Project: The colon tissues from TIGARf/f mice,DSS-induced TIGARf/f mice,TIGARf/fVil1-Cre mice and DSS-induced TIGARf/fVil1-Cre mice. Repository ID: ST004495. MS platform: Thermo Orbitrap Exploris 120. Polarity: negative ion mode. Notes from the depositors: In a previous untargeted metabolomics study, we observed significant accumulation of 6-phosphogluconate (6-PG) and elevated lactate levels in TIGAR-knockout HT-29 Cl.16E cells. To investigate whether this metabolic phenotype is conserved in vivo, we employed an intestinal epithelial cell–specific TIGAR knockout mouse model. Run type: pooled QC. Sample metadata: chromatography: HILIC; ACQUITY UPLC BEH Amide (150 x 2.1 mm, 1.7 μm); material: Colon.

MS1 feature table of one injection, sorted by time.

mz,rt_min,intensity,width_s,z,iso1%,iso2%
305.023,7.23,7.4e4,12,-,-,-
387.026,7.24,4.6e4,11,-,-,-
253.050,7.24,4.1e4,3,-,-,-
281.000,7.25,4.8e4,2,-,-,-
360.028,7.25,3.8e4,2,-,-,-
156.030,7.26,2.2e5,2,1,6,-
278.026,7.26,1.1e5,2,1,9,-
340.058,7.26,7.9e4,2,1,12,-
259.018,7.26,7.0e4,2,1,7,-
196.023,7.26,6.3e4,2,-,-,-
294.000,7.26,3.1e4,2,-,-,-
313.931,7.26,2.7e4,17,-,-,-
253.981,7.26,2.4e4,2,-,-,-
296.974,7.27,2.8e4,4,-,-,-
332.034,7.29,6.4e4,2,-,-,-
225.987,7.29,4.4e4,3,-,-,-
203.104,7.29,2.8e4,3,-,-,-
335.009,7.29,2.2e4,2,-,-,-
310.102,7.30,4.1e4,4,-,-,-
257.078,7.31,4.7e4,2,-,-,-
251.004,7.31,2.1e4,2,-,-,-
261.073,7.32,2.4e5,2,-,-,-
244.014,7.32,2.0e5,6,1,9,-
163.025,7.32,1.0e5,4,-,-,-
228.049,7.32,8.3e4,5,1,6,-
280.020,7.32,7.6e4,4,-,-,-
274.068,7.32,5.9e4,2,-,-,-
157.051,7.32,5.5e4,4,-,-,-
349.018,7.32,5.1e4,3,-,-,-
286.068,7.32,4.6e4,3,-,-,-
188.963,7.32,4.4e4,3,-,-,-
321.130,7.32,3.5e4,7,1,17,-
369.012,7.32,3.4e4,4,-,-,-
256.057,7.32,3.3e4,2,-,-,-
228.037,7.32,3.2e4,6,-,-,-
187.072,7.32,2.6e4,4,-,-,-
240.063,7.32,2.6e4,4,-,-,-
306.076,7.32,2.2e4,5,-,-,-
203.056,7.32,2.1e4,5,-,-,-
331.046,7.33,1.5e5,4,1,11,25
227.961,7.33,1.1e5,4,-,-,-
184.970,7.33,1.1e5,4,1,11,-
239.034,7.33,1.1e5,3,-,-,-
188.002,7.33,6.7e4,3,1,17,-
181.976,7.33,5.5e4,4,-,-,-
298.130,7.33,5.2e4,4,-,-,-
201.981,7.33,4.8e4,4,-,-,-
390.992,7.33,4.8e4,5,1,12,14
215.961,7.33,4.7e4,4,-,-,-
246.971,7.33,4.3e4,4,-,-,-
230.067,7.33,4.1e4,4,-,-,-
203.087,7.33,4.0e4,4,-,-,-
166.960,7.33,4.0e4,3,-,-,-
243.976,7.33,3.9e4,4,-,-,-
163.003,7.33,3.5e4,3,-,-,-
206.013,7.33,3.4e4,3,-,-,-
261.987,7.33,3.3e4,4,-,-,-
297.071,7.33,3.1e4,4,-,-,-
186.077,7.33,3.1e4,3,-,-,-
185.969,7.33,2.9e4,4,-,-,-
191.020,7.33,2.8e4,4,-,-,-
266.940,7.33,2.8e4,3,-,-,-
305.045,7.33,2.7e4,4,-,-,-
196.895,7.33,2.7e4,3,-,-,-
171.041,7.33,2.7e4,4,-,-,-
370.999,7.33,2.5e4,4,-,-,-
302.002,7.33,2.5e4,6,-,-,-
218.067,7.33,2.5e4,3,-,-,-
195.051,7.33,2.4e4,4,-,-,-
204.051,7.33,2.2e4,3,-,-,-
158.010,7.33,2.1e4,3,-,-,-
277.998,7.33,2.1e4,3,-,-,-
243.062,7.34,1.7e5,3,1,10,-
300.083,7.34,5.4e4,2,-,-,-
272.883,7.34,4.9e4,42,-,-,-
253.005,7.36,1.6e5,8,-,-,-
244.130,7.36,9.6e4,2,-,-,-
213.013,7.36,8.0e4,4,-,-,-
246.997,7.36,4.3e4,6,-,-,-
268.979,7.36,3.8e4,8,-,-,-
204.005,7.36,3.0e4,7,-,-,-
161.914,7.36,4.5e4,3,-,-,-
266.005,7.37,1.0e5,6,1,9,-
173.057,7.37,4.8e4,3,-,-,-
326.017,7.37,3.8e4,6,1,9,-
170.057,7.37,3.5e4,3,-,-,-
225.987,7.38,5.1e4,6,-,-,-
348.007,7.38,2.7e4,6,-,-,-
241.012,7.39,1.1e5,2,1,7,7
332.034,7.39,7.8e4,6,1,10,-
160.025,7.39,6.6e4,6,-,-,-
335.009,7.39,2.6e4,6,-,-,-
299.136,7.39,2.3e4,5,-,-,-
264.109,7.40,4.1e4,7,1,13,-
355.041,7.41,5.3e4,2,-,-,-
358.015,7.41,4.3e4,2,-,-,-
226.049,7.43,3.8e4,3,-,-,-
272.089,7.43,2.3e4,2,-,-,-
299.006,7.44,6.9e4,33,-,-,-
263.013,7.44,2.4e4,6,-,-,-
